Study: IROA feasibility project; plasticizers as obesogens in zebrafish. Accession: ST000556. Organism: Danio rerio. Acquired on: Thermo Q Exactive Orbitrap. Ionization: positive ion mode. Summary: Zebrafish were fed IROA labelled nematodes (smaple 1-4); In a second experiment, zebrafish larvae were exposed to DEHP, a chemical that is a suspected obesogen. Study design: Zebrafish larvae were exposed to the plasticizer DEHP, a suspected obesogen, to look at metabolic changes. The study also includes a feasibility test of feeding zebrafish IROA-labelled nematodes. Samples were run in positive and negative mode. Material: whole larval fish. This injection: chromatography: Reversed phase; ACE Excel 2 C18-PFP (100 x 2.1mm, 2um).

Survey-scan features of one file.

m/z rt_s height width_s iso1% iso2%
113.034 9 6.7e4 30 - -
114.971 9 6.0e4 30 - -
163.965 9 4.8e4 26 - -
76.039 10 6.4e4 30 - -
94.005 10 2.6e5 16 - -
102.055 10 9.0e4 31 - -
122.547 10 5.1e4 1 - -
87.044 11 7.8e4 19 - -
96.002 11 8.6e4 15 - -
101.059 11 8.7e4 21 - -
115.075 11 8.7e4 23 - -
186.956 13 1.9e5 30 - -
134.045 13 9.3e4 33 - -
99.044 13 4.1e4 28 - -
119.081 14 1.6e5 25 - -
88.039 14 1.2e5 22 7 -
148.039 14 7.4e4 29 - -
177.980 14 5.4e4 25 - -
100.039 14 1.2e5 334 - -
157.973 14 7.8e4 26 - -
127.967 16 6.3e4 26 - -
104.034 17 5.1e4 32 - -
129.963 18 4.3e4 24 - -
116.053 19 2.4e5 31 - -
120.077 19 7.5e4 26 - -
193.989 29 8.1e4 31 - -
167.977 32 6.9e4 27 - -
140.982 32 5.7e4 26 - -
98.984 33 2.3e5 30 - -
141.978 33 8.2e4 24 - -
198.001 33 1.7e5 2 - -
138.034 33 1.1e5 2 - -
166.029 33 8.4e4 2 - -
134.003 33 6.7e4 2 - -
171.034 33 6.3e4 2 - -
124.019 33 5.6e4 2 - -
119.040 33 5.0e4 2 - -
97.008 34 3.1e5 2 - -
134.986 34 2.3e5 2 - -
78.997 34 1.5e5 2 - -
161.049 34 1.5e5 2 - -
152.997 34 1.2e5 2 - -
174.984 34 1.1e5 2 - -
172.018 34 1.0e5 2 - -
199.029 34 8.2e4 2 - -
106.008 34 7.9e4 3 - -
201.992 34 6.7e4 2 - -
88.981 34 5.1e4 2 - -
116.976 34 6.8e4 3 - -
116.966 34 5.7e4 22 - -
184.969 34 1.1e5 3 - -
204.027 34 4.2e4 3 - -
93.023 34 6.1e4 1 - -
231.970 35 1.7e5 2 - -
187.056 35 7.8e4 3 - -
123.023 35 5.4e4 2 - -
224.955 35 5.0e4 2 - -
103.526 35 4.5e4 3 - -
215.993 35 3.0e5 2 11 68
132.014 35 1.4e5 3 - -
179.990 35 9.7e4 4 - -
122.476 35 5.8e4 2 - -
191.982 35 4.5e4 2 - -
142.989 35 3.3e5 2 - -
92.541 35 2.5e5 2 - -
70.514 35 2.0e5 1 - -
92.043 35 1.7e5 2 - -
172.008 35 1.7e5 3 16 -
210.950 35 1.4e5 2 - -
208.954 35 1.0e5 2 - -
141.006 35 1.0e5 2 - -
203.034 35 9.8e4 3 - -
140.961 35 9.7e4 3 - -
80.034 35 9.0e4 2 - -
98.471 35 7.4e4 3 - -
262.006 35 6.1e4 2 - -
95.044 35 3.4e5 2 - -
255.944 35 3.4e5 2 - -
97.534 35 2.9e5 3 - -
94.545 35 2.7e5 2 - -
88.525 35 2.7e5 3 - -
74.531 35 2.4e5 2 - -
88.521 35 2.3e5 3 - -
108.536 35 2.0e5 3 - -
195.025 35 1.9e5 3 - -
72.009 35 1.9e5 1 - -
265.015 35 1.7e5 1 - -
139.527 35 1.6e5 2 - -
89.035 35 1.6e5 40 - -
195.968 35 1.6e5 4 - -
207.985 35 1.3e5 4 - -
173.030 35 1.3e5 2 - -
137.007 35 1.3e5 1 - -
80.016 35 1.3e5 3 - -
165.051 35 1.3e5 2 - -
190.002 35 1.3e5 2 - -
151.994 35 1.2e5 2 - -
131.481 35 1.1e5 2 - -
104.523 35 1.0e5 2 - -
79.516 35 1.0e5 3 - -
86.026 35 9.3e4 3 - -
132.489 35 9.2e4 2 - -
123.008 35 8.8e4 1 - -
80.988 35 7.5e4 2 - -
140.526 35 7.3e4 1 - -
164.040 35 6.2e4 2 - -
223.989 35 3.4e5 2 18 31
234.961 35 3.3e5 2 21 -
127.002 35 3.3e5 2 - -
104.008 35 3.1e5 2 - -
120.981 35 3.1e5 2 - -
243.000 35 3.0e5 2 - -
114.987 35 2.9e5 2 - -
84.038 35 2.9e5 2 - -
233.967 35 2.8e5 2 - -
102.535 35 2.7e5 3 - -
147.989 35 2.6e5 2 - -
243.996 35 2.5e5 2 12 -
169.976 35 2.5e5 3 - -
89.545 35 2.4e5 2 - -
200.973 35 2.2e5 2 12 24
84.011 35 2.2e5 3 - -
171.959 35 2.1e5 2 - -
147.516 35 1.9e5 2 - -
114.004 35 1.8e5 2 - -
74.032 35 1.8e5 1 - -
154.497 35 1.7e5 2 - -
124.024 35 1.7e5 2 - -
155.030 35 1.7e5 2 - -
219.984 35 1.7e5 2 - -
211.002 35 1.6e5 4 - -
170.040 35 1.5e5 2 - -
124.500 35 1.5e5 2 - -
94.521 35 1.3e5 3 - -
106.539 35 1.2e5 2 - -
182.902 35 1.2e5 2 - -
171.006 35 1.2e5 2 - -
263.933 35 1.1e5 1 - -
128.520 35 1.1e5 1 - -
133.976 35 1.1e5 2 - -
136.509 35 1.1e5 1 - -
93.015 35 1.1e5 2 - -
115.495 35 1.1e5 2 - -
130.997 35 1.1e5 2 - -
260.010 35 1.0e5 2 - -
279.910 35 1.0e5 2 - -
170.029 35 1.0e5 2 - -
117.997 35 9.2e4 1 - -
265.929 35 7.1e4 1 - -
244.946 35 6.9e4 1 - -
281.943 35 6.9e4 2 - -
328.896 35 6.3e4 1 - -
182.962 35 6.2e4 1 - -
346.907 35 6.0e4 2 - -
344.875 35 6.0e4 1 - -
266.016 35 6.0e4 1 - -
108.988 35 6.0e4 2 - -
283.940 35 5.5e4 2 - -
84.035 35 4.8e4 2 - -
197.926 36 3.3e5 2 - -
70.514 36 3.3e5 1 - -
142.035 36 2.8e5 2 - -
71.029 36 2.8e5 2 - -
169.960 36 2.6e5 3 - -
97.991 36 2.1e5 3 - -
99.003 36 2.1e5 3 - -
195.926 36 1.6e5 2 - -
134.992 36 1.6e5 2 - -
126.998 36 1.4e5 2 - -
146.508 36 1.4e5 2 - -
220.981 36 1.3e5 2 - -
118.035 36 1.3e5 3 - -
273.954 36 1.3e5 2 - -
126.983 36 1.3e5 2 - -
140.002 36 1.2e5 2 - -
123.014 36 1.1e5 3 - -
105.963 36 1.1e5 2 - -
104.030 36 1.0e5 2 - -
123.483 36 9.8e4 1 - -
163.045 36 9.3e4 2 - -
138.986 36 9.2e4 28 - -
92.024 36 8.9e4 1 - -
186.019 36 8.5e4 1 - -
192.940 36 8.3e4 2 - -
127.504 36 7.6e4 2 - -
240.953 36 7.6e4 1 - -
261.005 36 7.5e4 2 - -
119.014 36 7.3e4 1 - -
139.018 36 7.2e4 1 - -
139.497 36 6.8e4 3 - -
181.987 36 6.6e4 2 - -
102.532 36 6.5e4 2 - -
106.963 36 5.8e4 2 - -
141.050 36 5.1e4 2 - -
177.957 36 2.4e5 4 - -
187.986 36 2.0e5 4 - -
196.927 36 1.9e5 2 - -
147.025 36 1.9e5 3 - -
133.983 36 1.8e5 2 - -
201.928 36 1.2e5 2 - -
70.980 36 1.1e5 2 - -
114.497 36 9.7e4 1 - -
100.529 36 9.6e4 3 - -
117.990 36 9.5e4 3 - -
250.937 36 7.4e4 1 - -
154.941 36 7.3e4 4 - -
163.003 36 7.2e4 1 - -
130.492 36 6.9e4 3 - -
271.916 36 6.8e4 2 - -
92.040 36 6.6e4 3 - -
116.002 36 5.7e4 2 - -
238.952 36 5.2e4 2 - -
118.484 36 5.2e4 3 - -
138.510 36 4.9e4 1 - -
198.928 36 2.1e5 2 - -
96.526 36 8.1e4 3 - -
114.478 36 4.9e4 2 - -
283.025 36 4.6e4 2 - -
97.029 36 2.7e5 4 - -
74.032 36 1.3e5 1 - -
102.518 36 7.9e4 3 - -
107.960 36 6.6e4 2 - -
90.020 36 1.6e5 3 - -
119.001 36 1.2e5 4 - -
95.031 36 5.5e4 3 - -
136.931 36 5.4e4 4 - -
93.513 36 4.7e4 3 - -
157.973 37 4.8e4 3 - -
71.011 37 4.2e4 2 - -
166.618 37 4.1e4 2 - -
90.976 37 1.6e5 33 - -
173.626 37 4.9e4 2 - -
139.766 37 4.5e4 1 - -
163.107 37 4.8e4 2 - -
84.081 38 3.1e5 2 5 -
129.102 38 2.8e5 2 - -
115.086 38 2.7e5 2 7 -
201.992 38 2.3e5 2 6 -
148.110 38 2.1e5 2 - -
231.065 38 2.0e5 2 - -
173.997 38 9.5e4 2 - -
117.576 38 7.3e4 2 - -
215.087 38 5.6e4 1 - -
124.015 38 5.6e4 3 - -
102.571 38 5.6e4 1 - -
253.047 38 9.5e4 2 - -
204.957 38 9.2e4 2 - -
389.022 38 4.4e4 1 - -
155.079 38 2.6e5 2 - -
177.061 38 1.7e5 2 - -
170.957 38 1.6e5 2 - -
321.035 38 6.9e4 2 - -
272.944 38 6.3e4 2 - -
245.048 38 4.9e4 1 - -
313.036 38 4.9e4 1 - -
194.945 38 4.4e4 2 - -
498.901 39 2.7e5 1 9 -
343.024 39 2.1e5 2 10 -
185.068 39 2.0e5 2 - -
395.037 39 1.6e5 1 - -
463.025 39 1.5e5 1 - -
356.908 39 1.5e5 2 - -
531.014 39 1.3e5 1 13 -
216.922 39 1.2e5 2 - -
424.895 39 1.1e5 2 - -
598.998 39 8.0e4 1 - -
770.850 39 6.8e4 1 - -
157.045 39 5.3e4 3 - -
193.974 39 5.0e4 2 - -
492.884 39 4.9e4 2 - -
479.001 39 4.6e4 1 - -
411.010 39 4.6e4 2 - -
160.968 39 4.6e4 2 - -
218.920 39 4.5e4 2 - -
195.979 39 4.3e4 2 - -
666.985 39 4.2e4 1 - -
566.887 39 1.9e5 1 - -
394.873 39 1.8e5 1 - -
514.876 39 1.7e5 1 - -
156.948 39 1.7e5 2 - -
326.885 39 1.7e5 1 - -
304.895 39 1.6e5 2 - -
134.966 39 1.5e5 2 - -
462.860 39 1.4e5 1 - -
582.860 39 1.2e5 1 - -
275.037 39 1.2e5 2 - -
634.877 39 1.2e5 1 - -
702.861 39 1.1e5 1 - -
718.841 39 8.3e4 1 - -
650.847 39 8.2e4 1 - -
372.883 39 6.9e4 2 - -
105.042 39 6.5e4 2 - -
440.870 39 6.4e4 2 - -
530.846 39 6.3e4 1 - -
232.896 39 5.9e4 2 - -
786.827 39 5.8e4 1 - -
172.922 39 5.7e4 2 - -
118.972 39 5.3e4 1 - -
546.988 39 5.2e4 1 - -
96.042 39 5.1e4 3 - -
320.868 39 4.9e4 1 - -
223.024 39 4.1e4 2 - -
190.911 39 2.9e5 1 - -
124.923 39 1.8e5 1 - -
274.873 39 1.1e5 1 - -
236.907 39 1.1e5 2 - -
80.948 39 8.9e4 2 - -
79.990 39 7.6e4 1 - -
158.040 39 7.3e4 3 - -
193.131 39 5.4e4 3 - -
192.910 39 5.2e4 1 - -
150.940 39 4.7e4 2 - -
598.838 39 4.4e4 1 - -
168.077 39 2.2e5 3 - -
268.027 39 1.9e5 1 - -
336.014 39 1.5e5 1 - -
351.988 39 8.1e4 1 - -
124.584 39 7.2e4 3 - -
404.000 39 5.3e4 1 - -
98.000 39 4.7e4 2 - -
216.014 40 2.9e5 1 - -
164.921 40 1.2e5 1 - -
284.001 40 6.4e4 1 - -
180.894 40 6.1e4 1 - -
124.037 40 5.6e4 4 - -
194.033 40 2.5e5 2 - -
120.003 40 2.1e5 1 - -
142.938 40 1.8e5 2 - -
240.029 40 7.3e4 1 - -
255.978 40 7.0e4 1 - -
135.977 40 5.4e4 1 - -
185.990 40 4.2e4 1 - -
150.014 40 3.1e5 1 - -
219.082 40 2.2e5 1 - -
235.057 40 1.7e5 1 - -
164.008 40 1.4e5 2 - -
164.929 40 1.2e5 3 - -
131.081 40 1.2e5 4 - -
277.077 40 1.1e5 1 - -
165.988 40 8.5e4 1 - -
115.578 40 7.0e4 2 - -
224.057 40 6.6e4 1 - -
180.903 40 6.6e4 2 - -
218.935 40 4.2e4 1 - -
274.931 40 3.2e5 2 - -
283.018 40 3.0e5 2 - -
239.069 40 2.2e5 2 - -
196.954 40 1.4e5 2 - -
352.908 40 6.5e4 2 - -
82.052 40 6.1e4 2 - -
290.906 40 5.5e4 1 - -
412.874 40 4.7e4 2 - -
179.090 40 4.4e4 1 - -
129.576 41 3.2e5 2 - -
157.074 41 2.7e5 2 - -
175.471 41 1.1e5 2 - -
147.989 41 8.1e4 2 - -
133.545 41 7.1e4 2 - -
159.592 41 7.1e4 2 - -
179.514 41 7.1e4 2 - -
287.032 41 6.8e4 2 - -
223.074 41 6.6e4 2 - -
143.051 41 5.9e4 2 - -
130.078 41 5.0e4 1 - -
395.190 41 4.9e4 2 - -
134.561 41 4.2e4 2 - -
171.025 41 2.6e5 1 - -
145.487 41 2.5e5 2 - -
163.063 41 2.2e5 2 17 -
86.065 41 1.9e5 2 - -
136.482 41 1.6e5 1 - -
138.582 41 1.4e5 2 - -
151.087 41 1.3e5 2 - -
206.082 41 1.2e5 1 - -
113.053 41 1.1e5 2 - -
131.064 41 9.8e4 2 - -
172.952 41 8.8e4 1 - -
151.052 41 8.4e4 1 - -
150.536 41 7.5e4 2 - -
234.939 41 6.8e4 2 - -
211.940 41 6.1e4 2 - -
162.043 41 5.8e4 1 - -
257.955 41 5.2e4 2 - -
218.150 41 4.2e4 2 - -
252.950 41 4.2e4 2 - -
155.043 41 3.3e5 2 - -
236.927 41 2.6e5 2 - -
70.065 41 2.1e5 1 - -
269.976 41 2.0e5 2 - -
182.533 41 1.7e5 1 - -
271.059 41 1.5e5 2 - -
193.929 41 1.4e5 2 - -
158.092 41 1.2e5 2 - -
130.098 41 1.2e5 2 - -
223.963 41 1.1e5 3 - -
218.983 41 9.8e4 2 - -
314.904 41 9.1e4 2 - -
323.031 41 7.9e4 2 - -
186.101 41 7.9e4 2 - -
366.080 41 7.8e4 2 - -
